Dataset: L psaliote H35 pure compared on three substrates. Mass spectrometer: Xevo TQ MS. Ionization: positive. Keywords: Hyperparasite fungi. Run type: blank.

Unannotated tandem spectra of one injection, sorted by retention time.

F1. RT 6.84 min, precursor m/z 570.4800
  mz 89.057 intens 954
  mz 133.084 intens 616
  mz 177.115 intens 999
  mz 285.088 intens 642
  mz 317.250 intens 366
  mz 327.195 intens 446
  mz 372.244 intens 294
  mz 459.305 intens 294
  mz 527.207 intens 748
  mz 531.474 intens 383

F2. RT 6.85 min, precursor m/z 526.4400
  mz 89.060 intens 999
  mz 90.068 intens 110
  mz 102.127 intens 120
  mz 133.089 intens 373
  mz 137.098 intens 121
  mz 177.112 intens 427
  mz 225.132 intens 115
  mz 327.198 intens 621
  mz 354.069 intens 242
  mz 483.168 intens 450

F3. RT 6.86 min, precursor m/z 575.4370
  mz 95.084 intens 729
  mz 109.099 intens 639
  mz 135.114 intens 360
  mz 149.138 intens 270
  mz 189.156 intens 999
  mz 247.244 intens 360
  mz 264.268 intens 577
  mz 265.244 intens 583
  mz 321.272 intens 306
  mz 535.413 intens 225

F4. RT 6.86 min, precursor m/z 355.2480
  mz 326.965 intens 999

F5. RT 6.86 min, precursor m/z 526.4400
  mz 89.059 intens 236
  mz 90.068 intens 206
  mz 133.090 intens 999
  mz 239.155 intens 303
  mz 285.095 intens 370
  mz 327.206 intens 534
  mz 352.175 intens 261
  mz 411.152 intens 188
  mz 507.446 intens 176
  mz 510.421 intens 164

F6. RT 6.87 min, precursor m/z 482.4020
  mz 89.061 intens 808
  mz 111.021 intens 205
  mz 133.082 intens 225
  mz 162.972 intens 108
  mz 180.041 intens 97
  mz 195.122 intens 113
  mz 239.144 intens 113
  mz 241.071 intens 221
  mz 283.174 intens 999
  mz 444.190 intens 108

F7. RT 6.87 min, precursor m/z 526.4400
  mz 89.058 intens 999
  mz 133.086 intens 286
  mz 246.119 intens 286
  mz 327.210 intens 361
  mz 360.020 intens 400
  mz 368.315 intens 214
  mz 404.219 intens 829
  mz 474.351 intens 336
  mz 483.198 intens 221
  mz 487.218 intens 293

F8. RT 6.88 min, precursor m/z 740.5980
  mz 599.504 intens 999
  mz 600.504 intens 369
  mz 601.512 intens 117

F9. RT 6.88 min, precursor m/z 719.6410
  mz 265.261 intens 58
  mz 342.651 intens 72
  mz 437.323 intens 43
  mz 444.181 intens 88
  mz 518.359 intens 51
  mz 577.518 intens 999
  mz 578.515 intens 537
  mz 579.524 intens 137
  mz 580.531 intens 65
  mz 707.719 intens 47

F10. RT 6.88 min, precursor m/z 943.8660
  mz 243.210 intens 390
  mz 292.206 intens 467
  mz 353.224 intens 346
  mz 588.436 intens 346
  mz 600.517 intens 422
  mz 615.496 intens 999
  mz 635.526 intens 442
  mz 656.445 intens 429
  mz 701.501 intens 422
  mz 895.780 intens 346

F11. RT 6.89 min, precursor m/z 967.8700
  mz 335.221 intens 400
  mz 351.215 intens 840
  mz 639.501 intens 631
  mz 651.458 intens 344
  mz 671.468 intens 572
  mz 685.466 intens 576
  mz 687.480 intens 783
  mz 751.787 intens 423
  mz 839.599 intens 338
  mz 965.706 intens 999

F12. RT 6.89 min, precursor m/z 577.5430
  mz 68.062 intens 224
  mz 109.102 intens 391
  mz 116.079 intens 735
  mz 135.112 intens 328
  mz 173.142 intens 248
  mz 247.239 intens 453
  mz 265.250 intens 508
  mz 299.197 intens 999
  mz 301.206 intens 423
  mz 535.294 intens 519

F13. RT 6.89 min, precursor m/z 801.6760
  mz 424.752 intens 185
  mz 505.353 intens 138
  mz 517.335 intens 144
  mz 545.342 intens 183
  mz 599.510 intens 166
  mz 621.489 intens 999
  mz 644.568 intens 148
  mz 745.470 intens 513
  mz 759.771 intens 151
  mz 759.870 intens 176

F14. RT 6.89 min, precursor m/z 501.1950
  mz 191.082 intens 8
  mz 281.043 intens 12
  mz 297.178 intens 8
  mz 351.272 intens 17
  mz 400.990 intens 9
  mz 456.326 intens 12
  mz 459.133 intens 17
  mz 460.212 intens 9
  mz 474.177 intens 11
  mz 501.193 intens 999

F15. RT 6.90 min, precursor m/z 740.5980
  mz 599.503 intens 999
  mz 600.507 intens 369
  mz 601.510 intens 112

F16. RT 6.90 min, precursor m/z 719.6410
  mz 184.075 intens 80
  mz 265.257 intens 162
  mz 381.296 intens 188
  mz 577.520 intens 999
  mz 577.658 intens 100
  mz 578.521 intens 688
  mz 579.508 intens 223
  mz 579.530 intens 147
  mz 663.515 intens 167
  mz 717.545 intens 93

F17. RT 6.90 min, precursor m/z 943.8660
  mz 173.078 intens 293
  mz 259.188 intens 337
  mz 491.360 intens 335
  mz 597.488 intens 259
  mz 599.496 intens 687
  mz 613.477 intens 999
  mz 615.509 intens 244
  mz 687.483 intens 278
  mz 702.489 intens 246
  mz 941.717 intens 255

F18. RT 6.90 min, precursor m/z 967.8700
  mz 353.219 intens 999
  mz 353.233 intens 517
  mz 367.214 intens 440
  mz 638.464 intens 530
  mz 655.494 intens 873
  mz 657.492 intens 996
  mz 669.474 intens 455
  mz 673.496 intens 569
  mz 879.635 intens 866
  mz 880.636 intens 504

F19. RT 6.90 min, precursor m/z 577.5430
  mz 81.070 intens 647
  mz 95.082 intens 760
  mz 145.103 intens 999
  mz 149.136 intens 718
  mz 150.143 intens 760
  mz 177.063 intens 521
  mz 241.198 intens 619
  mz 255.139 intens 535
  mz 265.258 intens 745
  mz 570.889 intens 507

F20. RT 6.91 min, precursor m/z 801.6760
  mz 103.096 intens 96
  mz 109.105 intens 87
  mz 184.072 intens 328
  mz 345.150 intens 91
  mz 505.358 intens 190
  mz 545.333 intens 103
  mz 545.371 intens 210
  mz 613.482 intens 127
  mz 621.486 intens 999
  mz 745.476 intens 604

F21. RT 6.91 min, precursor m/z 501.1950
  mz 89.066 intens 23
  mz 157.104 intens 10
  mz 265.221 intens 10
  mz 278.093 intens 10
  mz 421.259 intens 10
  mz 444.405 intens 12
  mz 454.189 intens 30
  mz 472.350 intens 20
  mz 485.358 intens 10
  mz 501.194 intens 999

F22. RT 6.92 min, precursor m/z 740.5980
  mz 599.503 intens 999
  mz 600.505 intens 452
  mz 601.515 intens 103

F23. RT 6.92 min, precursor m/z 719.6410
  mz 283.280 intens 126
  mz 339.290 intens 110
  mz 381.296 intens 103
  mz 463.278 intens 126
  mz 478.121 intens 74
  mz 577.515 intens 999
  mz 577.561 intens 91
  mz 578.490 intens 118
  mz 578.523 intens 967
  mz 579.530 intens 232

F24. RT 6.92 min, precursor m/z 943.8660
  mz 213.147 intens 401
  mz 261.219 intens 473
  mz 342.329 intens 999
  mz 597.492 intens 387
  mz 599.515 intens 500
  mz 615.495 intens 616
  mz 621.727 intens 444
  mz 629.470 intens 456
  mz 893.706 intens 628
  mz 912.722 intens 372

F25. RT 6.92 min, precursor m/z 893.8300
  mz 175.153 intens 341
  mz 411.200 intens 252
  mz 599.503 intens 425
  mz 600.474 intens 422
  mz 600.523 intens 245
  mz 613.457 intens 999
  mz 613.492 intens 707
  mz 614.474 intens 768
  mz 780.638 intens 284
  mz 874.652 intens 319

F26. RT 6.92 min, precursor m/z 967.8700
  mz 232.179 intens 743
  mz 655.496 intens 545
  mz 672.485 intens 564
  mz 673.510 intens 821
  mz 687.469 intens 530
  mz 798.583 intens 598
  mz 878.633 intens 692
  mz 880.628 intens 999
  mz 950.704 intens 717
  mz 965.715 intens 531

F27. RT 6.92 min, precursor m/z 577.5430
  mz 84.088 intens 446
  mz 95.084 intens 648
  mz 105.076 intens 351
  mz 109.105 intens 999
  mz 135.119 intens 338
  mz 149.130 intens 594
  mz 191.181 intens 347
  mz 299.204 intens 527
  mz 405.127 intens 513
  mz 537.318 intens 392

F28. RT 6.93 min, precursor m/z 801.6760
  mz 86.095 intens 210
  mz 184.074 intens 145
  mz 262.259 intens 207
  mz 488.357 intens 138
  mz 505.349 intens 321
  mz 562.492 intens 156
  mz 621.487 intens 999
  mz 622.221 intens 130
  mz 745.449 intens 150
  mz 745.487 intens 549

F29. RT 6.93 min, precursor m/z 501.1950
  mz 105.073 intens 13
  mz 107.094 intens 8
  mz 187.145 intens 9
  mz 205.087 intens 12
  mz 315.105 intens 21
  mz 339.271 intens 12
  mz 371.177 intens 15
  mz 373.159 intens 17
  mz 469.380 intens 9
  mz 501.195 intens 999

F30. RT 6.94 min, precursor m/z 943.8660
  mz 277.219 intens 396
  mz 369.293 intens 474
  mz 599.496 intens 610
  mz 602.496 intens 775
  mz 613.476 intens 999
  mz 615.493 intens 708
  mz 633.503 intens 394
  mz 673.498 intens 417
  mz 702.490 intens 536
  mz 854.599 intens 389

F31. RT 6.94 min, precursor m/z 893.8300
  mz 471.315 intens 177
  mz 582.445 intens 169
  mz 599.512 intens 210
  mz 608.585 intens 202
  mz 613.437 intens 185
  mz 613.481 intens 999
  mz 614.499 intens 590
  mz 615.467 intens 372
  mz 779.622 intens 394
  mz 872.655 intens 218

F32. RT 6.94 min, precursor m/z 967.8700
  mz 647.437 intens 322
  mz 687.485 intens 427
  mz 688.503 intens 304
  mz 709.476 intens 336
  mz 715.500 intens 359
  mz 879.602 intens 391
  mz 879.642 intens 689
  mz 880.617 intens 804
  mz 949.720 intens 332
  mz 965.715 intens 999

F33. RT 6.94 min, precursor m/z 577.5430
  mz 109.106 intens 188
  mz 153.134 intens 123
  mz 165.162 intens 154
  mz 183.043 intens 412
  mz 219.106 intens 119
  mz 266.255 intens 131
  mz 299.202 intens 108
  mz 406.114 intens 158
  mz 515.324 intens 112
  mz 577.544 intens 999

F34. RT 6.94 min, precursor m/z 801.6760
  mz 184.074 intens 520
  mz 505.341 intens 580
  mz 507.361 intens 210
  mz 507.376 intens 277
  mz 545.355 intens 260
  mz 599.508 intens 355
  mz 621.472 intens 910
  mz 745.471 intens 999
  mz 745.497 intens 220
  mz 786.613 intens 327

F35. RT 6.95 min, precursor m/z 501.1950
  mz 117.094 intens 19
  mz 221.053 intens 18
  mz 252.061 intens 12
  mz 333.252 intens 14
  mz 359.203 intens 21
  mz 375.333 intens 14
  mz 399.047 intens 17
  mz 443.258 intens 27
  mz 443.320 intens 27
  mz 501.195 intens 999

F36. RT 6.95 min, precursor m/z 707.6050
  mz 262.257 intens 337
  mz 275.201 intens 365
  mz 276.067 intens 254
  mz 341.171 intens 309
  mz 451.290 intens 862
  mz 507.907 intens 301
  mz 580.287 intens 555
  mz 647.519 intens 285
  mz 690.545 intens 238
  mz 692.663 intens 999

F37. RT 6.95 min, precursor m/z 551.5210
  mz 57.075 intens 133
  mz 81.071 intens 474
  mz 145.101 intens 999
  mz 223.095 intens 139
  mz 301.125 intens 152
  mz 325.128 intens 183
  mz 495.251 intens 221
  mz 497.412 intens 209
  mz 502.593 intens 152
  mz 510.331 intens 455

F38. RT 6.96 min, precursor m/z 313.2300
  mz 95.095 intens 416
  mz 109.099 intens 583
  mz 130.153 intens 371
  mz 202.893 intens 728
  mz 221.217 intens 854
  mz 239.154 intens 562
  mz 257.252 intens 999
  mz 271.274 intens 687
  mz 272.176 intens 708
  mz 274.211 intens 520

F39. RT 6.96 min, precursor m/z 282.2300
  mz 83.086 intens 500
  mz 109.107 intens 999
  mz 122.111 intens 303
  mz 123.118 intens 411
  mz 130.082 intens 678
  mz 149.131 intens 315
  mz 200.133 intens 678
  mz 222.825 intens 446
  mz 227.173 intens 535
  mz 240.216 intens 321

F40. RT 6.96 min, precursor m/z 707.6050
  mz 89.059 intens 280
  mz 177.166 intens 311
  mz 179.071 intens 285
  mz 280.267 intens 229
  mz 353.260 intens 382
  mz 405.265 intens 275
  mz 608.397 intens 209
  mz 690.455 intens 260
  mz 692.651 intens 999
  mz 693.655 intens 199

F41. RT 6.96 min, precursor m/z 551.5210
  mz 81.071 intens 514
  mz 155.069 intens 441
  mz 261.138 intens 338
  mz 287.108 intens 602
  mz 321.195 intens 353
  mz 389.219 intens 999
  mz 461.136 intens 411
  mz 478.364 intens 529
  mz 506.163 intens 308
  mz 534.291 intens 353

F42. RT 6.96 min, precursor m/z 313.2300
  mz 71.083 intens 345
  mz 119.081 intens 328
  mz 158.150 intens 328
  mz 219.988 intens 462
  mz 257.252 intens 345
  mz 271.288 intens 999
  mz 280.261 intens 431
  mz 308.089 intens 811
  mz 309.225 intens 638
  mz 313.234 intens 449

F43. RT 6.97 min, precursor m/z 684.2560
  mz 207.036 intens 246
  mz 221.082 intens 157
  mz 281.049 intens 167
  mz 341.017 intens 999
  mz 342.018 intens 258
  mz 343.023 intens 132
  mz 355.072 intens 492
  mz 429.088 intens 611
  mz 430.098 intens 244
  mz 459.270 intens 165

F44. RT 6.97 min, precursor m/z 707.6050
  mz 105.071 intens 264
  mz 251.167 intens 275
  mz 353.276 intens 575
  mz 440.741 intens 627
  mz 454.439 intens 286
  mz 557.206 intens 319
  mz 569.451 intens 495
  mz 647.527 intens 627
  mz 692.651 intens 999
  mz 692.684 intens 508

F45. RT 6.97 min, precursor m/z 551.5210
  mz 89.063 intens 756
  mz 109.104 intens 783
  mz 134.986 intens 459
  mz 170.095 intens 459
  mz 177.113 intens 486
  mz 283.175 intens 999
  mz 291.229 intens 513
  mz 313.183 intens 702
  mz 361.228 intens 702
  mz 525.266 intens 459

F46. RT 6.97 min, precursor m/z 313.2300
  mz 111.044 intens 86
  mz 159.145 intens 74
  mz 170.999 intens 94
  mz 189.088 intens 61
  mz 214.005 intens 70
  mz 239.246 intens 127
  mz 256.118 intens 74
  mz 257.245 intens 70
  mz 271.282 intens 999
  mz 272.146 intens 147

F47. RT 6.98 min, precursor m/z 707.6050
  mz 171.074 intens 327
  mz 193.157 intens 352
  mz 348.304 intens 999
  mz 353.260 intens 483
  mz 533.166 intens 327
  mz 575.503 intens 548
  mz 647.520 intens 557
  mz 674.616 intens 385
  mz 692.634 intens 452
  mz 692.655 intens 546

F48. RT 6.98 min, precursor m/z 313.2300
  mz 57.069 intens 46
  mz 159.157 intens 49
  mz 213.170 intens 115
  mz 234.122 intens 42
  mz 270.272 intens 61
  mz 270.285 intens 88
  mz 271.283 intens 999
  mz 272.288 intens 234

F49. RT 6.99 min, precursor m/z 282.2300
  mz 89.061 intens 278
  mz 136.118 intens 367
  mz 151.150 intens 306
  mz 153.128 intens 999
  mz 200.862 intens 408
  mz 217.093 intens 367
  mz 241.084 intens 260
  mz 241.890 intens 938
  mz 267.259 intens 347
  mz 282.229 intens 440

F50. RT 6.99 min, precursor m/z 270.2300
  mz 71.087 intens 80
  mz 158.155 intens 999
  mz 159.154 intens 68
  mz 228.227 intens 62
  mz 231.143 intens 93
  mz 241.191 intens 47

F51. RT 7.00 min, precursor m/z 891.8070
  mz 277.215 intens 599
  mz 335.264 intens 720
  mz 403.353 intens 714
  mz 499.378 intens 575
  mz 595.430 intens 454
  mz 597.487 intens 573
  mz 611.462 intens 420
  mz 613.494 intens 647
  mz 615.467 intens 999
  mz 875.688 intens 690

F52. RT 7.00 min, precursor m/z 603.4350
  mz 87.046 intens 957
  mz 121.063 intens 748
  mz 135.118 intens 539
  mz 177.128 intens 999
  mz 177.142 intens 575
  mz 205.198 intens 470
  mz 207.109 intens 557
  mz 290.184 intens 453
  mz 483.486 intens 435
  mz 588.456 intens 453

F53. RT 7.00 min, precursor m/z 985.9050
  mz 655.492 intens 916
  mz 655.532 intens 532
  mz 674.482 intens 612
  mz 687.521 intens 999
  mz 688.510 intens 678
  mz 715.498 intens 741
  mz 816.581 intens 645
  mz 878.602 intens 532
  mz 983.720 intens 687
  mz 983.754 intens 683

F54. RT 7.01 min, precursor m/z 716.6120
  mz 89.061 intens 48
  mz 133.086 intens 66
  mz 181.160 intens 55
  mz 503.302 intens 124
  mz 504.299 intens 65
  mz 575.503 intens 92
  mz 577.518 intens 999
  mz 577.698 intens 63
  mz 578.523 intens 457

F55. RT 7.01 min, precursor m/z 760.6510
  mz 120.953 intens 110
  mz 120.968 intens 110
  mz 266.981 intens 108
  mz 621.480 intens 999
  mz 621.526 intens 116
  mz 622.476 intens 176
  mz 622.511 intens 147
  mz 639.489 intens 89
  mz 719.458 intens 310
  mz 719.490 intens 115

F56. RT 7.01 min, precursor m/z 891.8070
  mz 215.166 intens 546
  mz 241.191 intens 276
  mz 277.210 intens 293
  mz 595.441 intens 845
  mz 597.490 intens 865
  mz 611.456 intens 334
  mz 613.480 intens 999
  mz 615.467 intens 897
  mz 809.636 intens 270
  mz 873.649 intens 338

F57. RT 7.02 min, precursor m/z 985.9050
  mz 311.179 intens 194
  mz 319.221 intens 325
  mz 368.212 intens 286
  mz 518.337 intens 616
  mz 559.404 intens 999
  mz 615.449 intens 233
  mz 645.825 intens 179
  mz 656.502 intens 213
  mz 704.498 intens 245
  mz 954.647 intens 179

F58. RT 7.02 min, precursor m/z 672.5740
  mz 81.070 intens 157
  mz 89.061 intens 411
  mz 133.084 intens 588
  mz 133.093 intens 337
  mz 177.111 intens 209
  mz 227.140 intens 148
  mz 393.151 intens 183
  mz 415.260 intens 175
  mz 459.279 intens 999
  mz 591.340 intens 240

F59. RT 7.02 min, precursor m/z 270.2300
  mz 121.103 intens 79
  mz 149.073 intens 215
  mz 158.151 intens 999
  mz 158.161 intens 294
  mz 188.013 intens 70
  mz 213.169 intens 118
  mz 230.137 intens 201
  mz 230.149 intens 78
  mz 251.181 intens 124

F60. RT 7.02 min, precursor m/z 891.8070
  mz 595.430 intens 727
  mz 597.460 intens 690
  mz 597.480 intens 903
  mz 599.454 intens 645
  mz 611.421 intens 505
  mz 613.484 intens 819
  mz 615.447 intens 861
  mz 759.434 intens 598
  mz 874.681 intens 712
  mz 875.741 intens 999

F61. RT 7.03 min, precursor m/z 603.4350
  mz 93.071 intens 461
  mz 95.083 intens 999
  mz 148.125 intens 615
  mz 149.131 intens 692
  mz 163.151 intens 538
  mz 201.130 intens 538
  mz 401.339 intens 481
  mz 441.257 intens 596
  mz 495.268 intens 864
  mz 501.345 intens 538

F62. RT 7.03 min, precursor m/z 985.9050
  mz 351.150 intens 371
  mz 544.324 intens 566
  mz 578.379 intens 478
  mz 611.457 intens 672
  mz 688.468 intens 389
  mz 710.517 intens 999
  mz 731.525 intens 451
  mz 769.543 intens 584
  mz 855.837 intens 469
  mz 983.750 intens 389

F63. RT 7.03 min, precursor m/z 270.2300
  mz 71.091 intens 765
  mz 149.094 intens 333
  mz 158.149 intens 786
  mz 158.162 intens 361
  mz 159.157 intens 765
  mz 213.107 intens 297
  mz 213.136 intens 999
  mz 228.231 intens 382
  mz 230.141 intens 595
  mz 230.863 intens 319

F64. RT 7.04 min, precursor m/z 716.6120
  mz 89.059 intens 81
  mz 169.017 intens 41
  mz 575.506 intens 99
  mz 577.520 intens 999
  mz 578.525 intens 243

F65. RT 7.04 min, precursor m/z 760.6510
  mz 120.968 intens 116
  mz 503.347 intens 161
  mz 547.326 intens 155
  mz 599.501 intens 141
  mz 621.487 intens 999
  mz 639.479 intens 133
  mz 672.536 intens 98
  mz 719.469 intens 366
  mz 720.464 intens 108
  mz 730.837 intens 116

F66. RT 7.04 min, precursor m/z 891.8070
  mz 277.215 intens 300
  mz 367.304 intens 559
  mz 595.422 intens 269
  mz 597.486 intens 470
  mz 611.473 intens 434
  mz 613.440 intens 348
  mz 613.467 intens 999
  mz 615.459 intens 559
  mz 803.609 intens 254
  mz 874.676 intens 323

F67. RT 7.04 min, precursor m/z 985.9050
  mz 105.069 intens 999
  mz 368.244 intens 590
  mz 635.416 intens 590
  mz 687.518 intens 687
  mz 688.519 intens 636
  mz 772.569 intens 802
  mz 773.507 intens 697
  mz 798.593 intens 606
  mz 869.616 intens 606
  mz 897.646 intens 742

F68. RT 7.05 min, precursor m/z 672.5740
  mz 89.065 intens 399
  mz 133.085 intens 392
  mz 177.108 intens 534
  mz 177.119 intens 314
  mz 309.159 intens 279
  mz 389.188 intens 199
  mz 396.133 intens 273
  mz 459.277 intens 999
  mz 604.544 intens 220
  mz 633.441 intens 381

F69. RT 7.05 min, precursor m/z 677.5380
  mz 71.052 intens 669
  mz 97.096 intens 411
  mz 309.275 intens 405
  mz 333.202 intens 479
  mz 339.291 intens 397
  mz 551.518 intens 452
  mz 571.228 intens 657
  mz 617.509 intens 411
  mz 648.559 intens 493
  mz 662.566 intens 999

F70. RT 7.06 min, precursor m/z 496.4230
  mz 89.060 intens 999
  mz 133.085 intens 846
  mz 177.101 intens 68
  mz 177.116 intens 416
  mz 195.111 intens 113
  mz 195.124 intens 71
  mz 239.149 intens 174
  mz 283.163 intens 371
  mz 283.174 intens 976
  mz 284.179 intens 151

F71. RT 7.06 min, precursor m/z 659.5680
  mz 227.174 intens 383
  mz 319.222 intens 999
  mz 375.256 intens 425
  mz 376.257 intens 375
  mz 607.390 intens 486

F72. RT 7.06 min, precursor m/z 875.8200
  mz 313.270 intens 375
  mz 522.438 intens 464
  mz 539.438 intens 444
  mz 579.444 intens 430
  mz 595.434 intens 288
  mz 595.475 intens 999
  mz 596.443 intens 298
  mz 596.491 intens 297
  mz 597.501 intens 583
  mz 612.500 intens 290

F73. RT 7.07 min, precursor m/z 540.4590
  mz 89.061 intens 848
  mz 133.086 intens 999
  mz 177.111 intens 301
  mz 195.124 intens 143
  mz 221.135 intens 88
  mz 283.176 intens 145
  mz 327.190 intens 575
  mz 327.205 intens 413
  mz 328.200 intens 140
  mz 523.434 intens 92

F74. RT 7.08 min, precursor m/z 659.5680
  mz 261.220 intens 620
  mz 317.135 intens 437
  mz 319.222 intens 999
  mz 607.393 intens 535

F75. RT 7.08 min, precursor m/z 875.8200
  mz 109.098 intens 246
  mz 521.441 intens 432
  mz 579.438 intens 592
  mz 581.454 intens 219
  mz 593.453 intens 222
  mz 595.453 intens 999
  mz 595.489 intens 639
  mz 596.467 intens 364
  mz 597.463 intens 791
  mz 598.497 intens 240

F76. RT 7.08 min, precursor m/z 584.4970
  mz 89.057 intens 426
  mz 89.064 intens 999
  mz 132.073 intens 361
  mz 133.088 intens 853
  mz 177.118 intens 178
  mz 205.002 intens 204
  mz 371.225 intens 390
  mz 371.244 intens 303
  mz 372.239 intens 222
  mz 528.377 intens 234

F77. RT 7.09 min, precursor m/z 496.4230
  mz 89.060 intens 386
  mz 89.069 intens 187
  mz 133.084 intens 826
  mz 133.093 intens 153
  mz 134.086 intens 67
  mz 173.087 intens 145
  mz 177.113 intens 172
  mz 239.155 intens 506
  mz 283.174 intens 999
  mz 284.179 intens 85

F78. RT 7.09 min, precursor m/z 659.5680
  mz 375.246 intens 999
  mz 376.256 intens 401
  mz 659.578 intens 783

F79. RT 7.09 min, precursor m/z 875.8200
  mz 133.098 intens 333
  mz 286.198 intens 273
  mz 337.263 intens 272
  mz 521.425 intens 829
  mz 579.435 intens 609
  mz 580.447 intens 470
  mz 595.471 intens 940
  mz 596.472 intens 490
  mz 597.453 intens 999
  mz 858.699 intens 403

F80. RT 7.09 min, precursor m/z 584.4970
  mz 89.060 intens 639
  mz 133.086 intens 605
  mz 134.085 intens 106
  mz 175.101 intens 145
  mz 177.110 intens 296
  mz 283.177 intens 98
  mz 371.231 intens 999
  mz 415.446 intens 148
  mz 425.083 intens 98
  mz 425.325 intens 78

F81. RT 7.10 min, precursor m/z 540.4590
  mz 89.060 intens 878
  mz 133.085 intens 999
  mz 134.089 intens 157
  mz 177.113 intens 666
  mz 195.122 intens 90
  mz 239.146 intens 216
  mz 327.203 intens 753
  mz 328.195 intens 115
  mz 389.338 intens 211
  mz 540.458 intens 106

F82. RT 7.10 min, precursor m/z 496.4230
  mz 89.059 intens 512
  mz 133.085 intens 999
  mz 134.087 intens 127
  mz 151.099 intens 190
  mz 177.111 intens 412
  mz 195.121 intens 182
  mz 239.146 intens 104
  mz 283.174 intens 889
  mz 284.176 intens 151
  mz 284.194 intens 112

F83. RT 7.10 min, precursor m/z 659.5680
  mz 124.089 intens 490
  mz 319.223 intens 999
  mz 391.210 intens 525
  mz 551.341 intens 681

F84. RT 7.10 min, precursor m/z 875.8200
  mz 559.436 intens 243
  mz 579.441 intens 279
  mz 595.476 intens 541
  mz 596.472 intens 354
  mz 597.451 intens 376
  mz 597.494 intens 257
  mz 599.502 intens 253
  mz 614.485 intens 999
  mz 838.661 intens 266
  mz 873.569 intens 296

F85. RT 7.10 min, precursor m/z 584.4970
  mz 73.034 intens 126
  mz 89.061 intens 683
  mz 133.085 intens 815
  mz 161.105 intens 119
  mz 177.111 intens 543
  mz 221.145 intens 123
  mz 371.230 intens 999
  mz 372.229 intens 110
  mz 528.373 intens 208
  mz 584.491 intens 339

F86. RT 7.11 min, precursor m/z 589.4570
  mz 81.069 intens 878
  mz 135.119 intens 413
  mz 241.193 intens 413
  mz 284.269 intens 456
  mz 313.269 intens 999
  mz 313.294 intens 500
  mz 331.094 intens 413
  mz 535.296 intens 431

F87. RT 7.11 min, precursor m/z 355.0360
  mz 73.048 intens 62
  mz 82.074 intens 65
  mz 109.098 intens 101
  mz 189.157 intens 112
  mz 253.072 intens 80
  mz 266.996 intens 999
  mz 267.994 intens 211
  mz 268.984 intens 87
  mz 270.001 intens 65
  mz 285.006 intens 134

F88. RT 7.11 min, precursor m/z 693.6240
  mz 135.121 intens 293
  mz 353.269 intens 829
  mz 354.270 intens 288
  mz 433.223 intens 365
  mz 551.477 intens 302
  mz 551.498 intens 999
  mz 552.498 intens 309
  mz 553.506 intens 438
  mz 617.517 intens 587
  mz 618.544 intens 336

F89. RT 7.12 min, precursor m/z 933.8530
  mz 109.107 intens 186
  mz 139.101 intens 396
  mz 317.223 intens 536
  mz 551.348 intens 524
  mz 571.465 intens 257
  mz 637.472 intens 999
  mz 638.470 intens 660
  mz 653.416 intens 198
  mz 653.468 intens 642
  mz 797.549 intens 385

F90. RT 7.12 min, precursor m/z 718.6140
  mz 577.516 intens 999
  mz 578.522 intens 480
  mz 579.522 intens 46
  mz 718.609 intens 40

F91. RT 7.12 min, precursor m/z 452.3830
  mz 83.086 intens 45
  mz 89.059 intens 395
  mz 133.085 intens 244
  mz 140.149 intens 87
  mz 239.147 intens 174
  mz 239.183 intens 64
  mz 409.145 intens 49
  mz 411.362 intens 999
  mz 412.351 intens 145
  mz 412.370 intens 109

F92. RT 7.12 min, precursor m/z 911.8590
  mz 95.088 intens 659
  mz 353.269 intens 553
  mz 521.444 intens 566
  mz 599.533 intens 569
  mz 613.468 intens 989
  mz 618.503 intens 708
  mz 631.485 intens 553
  mz 633.479 intens 613
  mz 751.598 intens 572
  mz 768.627 intens 999

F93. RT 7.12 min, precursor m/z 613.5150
  mz 89.059 intens 485
  mz 93.073 intens 999
  mz 135.071 intens 904
  mz 175.149 intens 599
  mz 317.242 intens 437
  mz 521.423 intens 618
  mz 539.464 intens 685
  mz 581.377 intens 694
  mz 597.493 intens 561
  mz 613.520 intens 715

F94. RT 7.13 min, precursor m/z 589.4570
  mz 119.088 intens 999
  mz 134.106 intens 867
  mz 161.134 intens 572
  mz 163.123 intens 543
  mz 265.079 intens 455
  mz 265.225 intens 587
  mz 283.258 intens 808
  mz 284.262 intens 558
  mz 313.268 intens 661
  mz 433.334 intens 500

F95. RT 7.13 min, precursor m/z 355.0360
  mz 109.099 intens 575
  mz 161.132 intens 454
  mz 223.093 intens 999
  mz 263.237 intens 939
  mz 267.002 intens 724
  mz 270.003 intens 575
  mz 275.207 intens 636
  mz 283.171 intens 394
  mz 295.126 intens 787
  mz 319.076 intens 450

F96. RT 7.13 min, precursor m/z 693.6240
  mz 135.121 intens 183
  mz 353.269 intens 999
  mz 381.293 intens 559
  mz 382.301 intens 203
  mz 395.271 intens 196
  mz 551.499 intens 883
  mz 551.538 intens 170
  mz 552.505 intens 699
  mz 661.457 intens 376
  mz 693.616 intens 691

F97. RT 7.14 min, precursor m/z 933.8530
  mz 81.034 intens 349
  mz 319.231 intens 143
  mz 401.383 intens 175
  mz 477.390 intens 167
  mz 597.474 intens 135
  mz 637.479 intens 999
  mz 637.518 intens 200
  mz 638.481 intens 560
  mz 653.475 intens 361
  mz 655.396 intens 135

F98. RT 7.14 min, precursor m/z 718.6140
  mz 95.087 intens 80
  mz 577.519 intens 999
  mz 578.523 intens 519
  mz 579.528 intens 107

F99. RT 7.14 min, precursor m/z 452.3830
  mz 89.061 intens 67
  mz 133.085 intens 255
  mz 151.098 intens 40
  mz 193.192 intens 60
  mz 239.147 intens 235
  mz 255.218 intens 46
  mz 327.261 intens 43
  mz 411.363 intens 999
  mz 412.362 intens 319
  mz 413.370 intens 65

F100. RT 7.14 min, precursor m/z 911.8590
  mz 245.227 intens 497
  mz 274.197 intens 446
  mz 338.273 intens 558
  mz 557.453 intens 446
  mz 595.463 intens 466
  mz 615.508 intens 429
  mz 630.500 intens 451
  mz 633.507 intens 425
  mz 634.530 intens 645
  mz 797.606 intens 999

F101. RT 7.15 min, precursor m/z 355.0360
  mz 96.088 intens 814
  mz 116.058 intens 657
  mz 161.130 intens 999
  mz 217.101 intens 998
  mz 269.007 intens 720
  mz 312.121 intens 469
  mz 340.357 intens 625
  mz 355.033 intens 469

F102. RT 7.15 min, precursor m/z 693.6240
  mz 95.089 intens 217
  mz 243.210 intens 293
  mz 269.110 intens 256
  mz 353.268 intens 609
  mz 378.269 intens 399
  mz 409.284 intens 576
  mz 551.509 intens 999
  mz 552.502 intens 646
  mz 618.526 intens 339
  mz 647.243 intens 358

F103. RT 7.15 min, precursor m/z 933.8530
  mz 107.083 intens 749
  mz 301.211 intens 378
  mz 320.214 intens 897
  mz 617.509 intens 352
  mz 637.477 intens 999
  mz 638.476 intens 999
  mz 653.467 intens 557
  mz 654.485 intens 671
  mz 905.898 intens 384
  mz 906.650 intens 546

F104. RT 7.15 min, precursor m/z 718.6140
  mz 265.257 intens 52
  mz 577.521 intens 999
  mz 578.520 intens 378
  mz 578.651 intens 61
  mz 579.526 intens 88

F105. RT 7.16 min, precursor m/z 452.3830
  mz 89.061 intens 120
  mz 98.104 intens 46
  mz 133.081 intens 194
  mz 239.149 intens 308
  mz 239.170 intens 48
  mz 315.312 intens 52
  mz 411.360 intens 999
  mz 412.362 intens 345
  mz 413.376 intens 62

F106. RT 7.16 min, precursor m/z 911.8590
  mz 335.244 intens 834
  mz 355.280 intens 571
  mz 613.486 intens 999
  mz 615.503 intens 798
  mz 629.490 intens 770
  mz 631.493 intens 805
  mz 633.510 intens 675
  mz 877.739 intens 675
  mz 893.723 intens 647
  mz 895.733 intens 961

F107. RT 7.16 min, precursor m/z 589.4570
  mz 96.087 intens 416
  mz 163.142 intens 416
  mz 235.207 intens 321
  mz 255.069 intens 308
  mz 257.247 intens 297
  mz 283.269 intens 951
  mz 284.257 intens 999
  mz 298.277 intens 325
  mz 313.276 intens 512
  mz 498.438 intens 285

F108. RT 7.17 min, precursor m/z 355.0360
  mz 103.072 intens 999
  mz 158.105 intens 391
  mz 233.855 intens 275
  mz 234.228 intens 434
  mz 244.210 intens 319
  mz 265.115 intens 434
  mz 311.101 intens 463
  mz 314.118 intens 261
  mz 317.208 intens 319
  mz 339.262 intens 695

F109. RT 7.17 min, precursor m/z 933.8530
  mz 135.121 intens 141
  mz 241.201 intens 134
  mz 245.227 intens 208
  mz 329.207 intens 115
  mz 564.421 intens 153
  mz 635.520 intens 380
  mz 637.489 intens 999
  mz 638.472 intens 647
  mz 653.448 intens 139
  mz 653.472 intens 357

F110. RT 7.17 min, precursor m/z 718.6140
  mz 577.518 intens 999
  mz 578.519 intens 172

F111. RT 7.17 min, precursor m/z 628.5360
  mz 111.079 intens 666
  mz 121.101 intens 941
  mz 262.253 intens 725
  mz 313.278 intens 866
  mz 317.252 intens 686
  mz 335.263 intens 843
  mz 415.284 intens 686
  mz 433.236 intens 784
  mz 571.499 intens 999
  mz 589.547 intens 882

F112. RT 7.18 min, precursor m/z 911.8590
  mz 491.373 intens 155
  mz 598.492 intens 181
  mz 599.502 intens 201
  mz 613.496 intens 191
  mz 615.494 intens 999
  mz 633.506 intens 264
  mz 635.524 intens 164
  mz 893.725 intens 304
  mz 895.701 intens 255
  mz 895.747 intens 159

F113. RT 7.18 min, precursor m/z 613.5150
  mz 119.084 intens 220
  mz 121.101 intens 200
  mz 161.139 intens 485
  mz 173.134 intens 999
  mz 261.221 intens 275
  mz 291.270 intens 190
  mz 339.279 intens 435
  mz 357.078 intens 250
  mz 369.320 intens 175
  mz 562.886 intens 175

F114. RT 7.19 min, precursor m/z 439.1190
  mz 116.059 intens 549
  mz 133.093 intens 462
  mz 140.145 intens 394
  mz 172.116 intens 999
  mz 199.020 intens 491
  mz 239.146 intens 327
  mz 267.020 intens 625
  mz 303.266 intens 452
  mz 382.060 intens 991
  mz 421.138 intens 385

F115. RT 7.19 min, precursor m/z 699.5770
  mz 121.110 intens 529
  mz 184.074 intens 368
  mz 301.294 intens 368
  mz 319.224 intens 613
  mz 361.207 intens 746
  mz 370.316 intens 576
  mz 417.269 intens 453
  mz 639.494 intens 925
  mz 640.496 intens 999
  mz 682.638 intens 585

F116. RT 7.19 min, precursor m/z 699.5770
  mz 149.137 intens 742
  mz 221.140 intens 810
  mz 267.167 intens 675
  mz 397.301 intens 999
  mz 418.261 intens 630
  mz 639.488 intens 621
  mz 640.516 intens 709
  mz 683.647 intens 662
  mz 683.983 intens 675
  mz 686.120 intens 716

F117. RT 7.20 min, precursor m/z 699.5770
  mz 149.132 intens 417
  mz 319.235 intens 376
  mz 320.240 intens 631
  mz 417.264 intens 713
  mz 600.527 intens 662
  mz 639.490 intens 999
  mz 639.513 intens 425
  mz 645.486 intens 733
  mz 662.718 intens 377
  mz 682.631 intens 407

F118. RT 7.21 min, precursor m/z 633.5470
  mz 105.067 intens 810
  mz 109.097 intens 918
  mz 261.220 intens 700
  mz 321.247 intens 999
  mz 339.291 intens 833
  mz 340.296 intens 867
  mz 411.351 intens 783
  mz 525.224 intens 783
  mz 591.494 intens 729
  mz 592.494 intens 810
